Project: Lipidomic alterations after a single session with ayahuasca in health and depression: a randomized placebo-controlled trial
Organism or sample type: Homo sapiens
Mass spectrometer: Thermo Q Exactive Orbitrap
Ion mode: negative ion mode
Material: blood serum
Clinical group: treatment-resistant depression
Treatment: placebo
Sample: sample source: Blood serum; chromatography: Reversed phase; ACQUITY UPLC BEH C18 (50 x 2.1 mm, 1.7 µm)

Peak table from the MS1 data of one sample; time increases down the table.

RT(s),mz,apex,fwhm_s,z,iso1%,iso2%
622,245.1031,1.9e5,8,-,-,-
622,264.1608,1.9e5,4,-,-,-
623,526.3318,3.4e5,21,-,-,-
623,389.0766,3.2e5,67,-,-,-
623,287.9117,2.5e5,17,-,-,-
623,401.2181,2.3e5,42,-,-,-
623,146.0247,2.2e5,27,-,-,-
623,639.2647,1.7e5,3,-,-,-
624,744.2958,2.5e5,16,-,-,-
624,693.3386,2.3e5,10,-,-,-
624,239.1288,2.0e5,32,-,-,-
624,255.9606,1.9e5,8,-,-,-
624,314.9158,3.7e5,39,-,-,-
624,968.8251,3.6e5,8,1,80,-
624,643.3555,3.1e5,34,-,-,-
624,759.5659,3.0e5,14,-,-,-
624,290.8835,2.8e5,14,-,-,-
624,269.0132,2.5e5,24,-,-,-
624,471.2828,2.4e5,14,-,-,-
624,654.8077,2.3e5,6,-,-,-
624,644.3572,2.2e5,23,-,-,-
624,297.0080,2.1e5,7,-,-,-
624,174.9622,1.5e5,4,-,-,-
625,375.2936,3.5e5,20,-,-,-
625,517.3001,3.1e5,30,-,-,-
625,156.9441,3.1e5,50,-,-,-
625,243.1238,2.8e5,19,-,-,-
625,328.8848,2.8e5,13,-,-,-
625,468.8366,2.2e5,12,-,-,-
625,276.9315,2.0e5,7,-,-,-
625,174.9925,2.0e5,9,-,-,-
625,241.1446,1.8e5,14,-,-,-
625,657.3156,1.6e5,7,-,-,-
626,216.0044,3.1e5,13,-,-,-
626,769.3163,3.0e5,11,-,-,-
626,695.6310,2.7e5,3,-,-,-
626,334.9927,2.7e5,13,-,-,-
626,828.2823,2.2e5,6,-,-,-
626,391.3159,2.0e5,7,-,-,-
626,766.2882,3.7e5,31,-,-,-
626,494.8282,1.9e5,8,-,-,-
627,418.9548,3.6e5,18,-,-,-
627,178.9430,2.9e5,14,-,-,-
627,563.2779,2.6e5,16,-,-,-
627,661.6129,2.2e5,6,-,-,-
627,650.7993,2.1e5,11,-,-,-
627,366.2708,1.9e5,4,-,-,-
628,802.2645,3.4e5,17,-,-,-
628,318.0369,3.4e5,16,-,-,-
628,819.3129,3.3e5,13,-,-,-
628,435.8608,2.8e5,19,-,-,-
628,478.9855,2.7e5,39,-,-,-
628,686.5689,1.6e5,9,-,-,-
629,768.3159,3.6e5,21,-,-,-
629,360.0169,2.6e5,4,-,-,-
629,767.2860,2.3e5,19,-,-,-
629,229.1081,2.3e5,8,-,-,-
629,552.3644,2.1e5,9,-,-,-
629,634.3284,3.3e5,13,-,-,-
629,416.9754,2.2e5,11,-,-,-
629,713.3008,2.1e5,11,-,-,-
630,302.9990,3.5e5,33,-,-,-
630,597.2176,2.7e5,12,-,-,-
630,192.1394,2.3e5,22,-,-,-
631,372.8864,3.3e5,51,-,-,-
631,487.2903,3.3e5,26,-,-,-
631,534.8216,2.9e5,17,-,-,-
631,442.9801,2.8e5,34,-,-,-
631,572.8765,3.6e5,38,-,-,-
631,373.0106,2.7e5,28,-,-,-
631,317.1971,2.3e5,9,-,-,-
631,224.0233,2.2e5,6,-,-,-
631,378.9849,2.2e5,16,-,-,-
631,512.8385,2.1e5,9,-,-,-
632,445.2577,3.5e5,28,-,-,-
632,621.2076,3.4e5,26,-,-,-
632,496.8906,3.3e5,45,-,-,-
632,312.8992,3.3e5,38,-,-,-
632,639.2643,2.9e5,10,-,-,-
632,316.9246,2.8e5,31,-,-,-
632,547.2610,2.7e5,16,-,-,-
632,437.2763,2.6e5,29,-,-,-
632,403.1966,2.3e5,3,-,-,-
632,950.6100,1.6e5,7,-,-,-
633,437.0255,3.5e5,25,-,-,-
633,733.5661,3.2e5,18,-,-,-
633,242.1761,2.7e5,7,-,-,-
633,711.3428,2.6e5,11,-,-,-
633,156.9985,2.5e5,23,-,-,-
633,376.8913,2.4e5,17,-,-,-
633,603.3246,2.3e5,6,-,-,-
633,465.5755,2.2e5,16,-,-,-
633,375.2027,2.1e5,7,-,-,-
633,124.8483,2.0e5,10,-,-,-
633,510.9182,3.6e5,34,-,-,-
633,416.9418,2.9e5,41,-,-,-
633,268.9015,2.7e5,36,-,-,-
633,254.9067,2.5e5,13,-,-,-
633,390.8433,2.2e5,7,-,-,-
633,632.8437,2.1e5,9,-,-,-
633,178.1238,2.1e5,17,-,-,-
633,445.2433,1.9e5,6,-,-,-
633,141.0094,1.8e5,8,-,-,-
633,712.3061,1.6e5,6,-,-,-
634,550.8399,3.6e5,43,-,-,-
634,328.9591,3.2e5,36,-,-,-
634,353.9295,3.0e5,23,-,-,-
634,301.0107,2.4e5,32,-,-,-
634,561.3267,2.1e5,5,-,-,-
634,198.9755,2.0e5,9,-,-,-
635,670.5744,3.0e5,19,-,-,-
635,259.1553,2.4e5,10,-,-,-
636,561.4524,3.1e5,11,-,-,-
636,334.9929,3.0e5,32,-,-,-
636,684.5974,2.8e5,8,-,-,-
636,707.6558,2.8e5,5,-,-,-
636,209.9341,2.5e5,27,-,-,-
636,382.9156,1.6e5,8,-,-,-
636,336.9520,3.7e5,45,-,-,-
636,300.0809,3.4e5,44,-,-,-
636,592.9216,3.4e5,27,-,-,-
636,567.3785,3.2e5,25,-,-,-
636,557.3004,2.9e5,18,-,-,-
636,510.3539,1.7e5,4,-,-,-
636,215.0101,1.7e5,6,-,-,-
637,492.9623,3.4e5,50,-,-,-
637,667.3157,3.3e5,24,-,-,-
637,338.9136,3.3e5,16,-,-,-
637,203.9907,3.0e5,39,-,-,-
638,328.8847,3.2e5,34,-,-,-
638,484.3128,3.1e5,19,-,-,-
638,572.8227,2.7e5,15,-,-,-
638,689.3089,2.5e5,7,-,-,-
638,597.2176,2.2e5,6,-,-,-
638,327.2539,1.9e5,7,-,-,-
638,459.3275,2.5e5,24,-,-,-
638,141.0616,2.3e5,68,-,-,-
638,255.1239,2.0e5,6,-,-,-
638,320.9966,1.8e5,10,-,-,-
638,313.9311,1.8e5,5,-,-,-
639,674.3494,3.6e5,26,-,-,-
639,229.1080,1.9e5,9,-,-,-
639,227.1289,1.7e5,6,-,-,-
640,608.4530,2.8e5,4,-,-,-
640,252.9788,2.5e5,11,-,-,-
641,140.9724,2.2e5,45,-,-,-
641,688.3107,3.7e5,30,-,-,-
641,507.4782,3.5e5,46,-,-,-
641,306.0266,3.1e5,66,-,-,-
641,769.3666,3.0e5,13,-,-,-
641,440.9496,2.6e5,32,-,-,-
641,401.9996,2.5e5,4,-,-,-
641,241.1446,2.5e5,11,-,-,-
641,235.9537,2.5e5,80,-,-,-
641,703.6606,2.4e5,5,-,-,-
641,201.0769,2.3e5,24,-,-,-
641,437.0256,2.3e5,15,-,-,-
641,315.1811,2.0e5,5,-,-,-
642,750.3036,3.7e5,6,1,56,-
642,290.8836,3.6e5,25,-,-,-
642,323.2205,2.7e5,3,-,-,-
642,333.1555,2.4e5,9,-,-,-
642,657.3166,2.3e5,6,-,-,-
642,216.9888,2.3e5,8,-,-,-
642,561.3263,2.3e5,7,-,-,-
642,125.0431,2.1e5,7,-,-,-
642,309.2050,2.0e5,8,-,-,-
643,490.8191,2.3e5,7,-,-,-
643,433.2079,2.2e5,7,-,-,-
643,360.0166,2.1e5,11,-,-,-
643,361.1869,2.0e5,7,-,-,-
643,271.2283,2.0e5,12,-,-,-
644,705.6760,3.7e5,15,-,-,-
644,668.6029,3.7e5,27,-,-,-
644,701.3798,2.4e5,8,-,-,-
644,341.1959,2.3e5,16,-,-,-
644,598.9388,2.3e5,9,-,-,-
644,380.0328,3.6e5,71,-,-,-
644,396.8765,3.2e5,42,-,-,-
644,754.5696,2.3e5,6,-,-,-
645,472.9170,3.6e5,37,-,-,-
645,485.3078,3.6e5,28,-,-,-
645,385.1872,2.0e5,6,-,-,-
646,291.0076,3.5e5,59,-,-,-
646,531.2833,3.3e5,114,-,-,-
646,689.5576,3.1e5,30,-,-,-
646,254.9066,2.7e5,6,-,-,-
646,318.0368,2.6e5,11,-,-,-
646,651.5200,2.4e5,4,-,-,-
646,373.0104,2.3e5,5,-,-,-
646,706.6796,2.0e5,6,-,-,-
646,457.9991,3.5e5,61,-,-,-
646,396.9829,3.4e5,59,-,-,-
646,643.5550,3.3e5,54,-,-,-
646,285.0263,3.0e5,73,-,-,-
646,216.9184,2.7e5,51,-,-,-
646,447.3334,2.4e5,13,-,-,-
646,390.8430,2.3e5,7,-,-,-
646,280.9792,2.2e5,8,-,-,-
646,418.9546,2.1e5,11,-,-,-
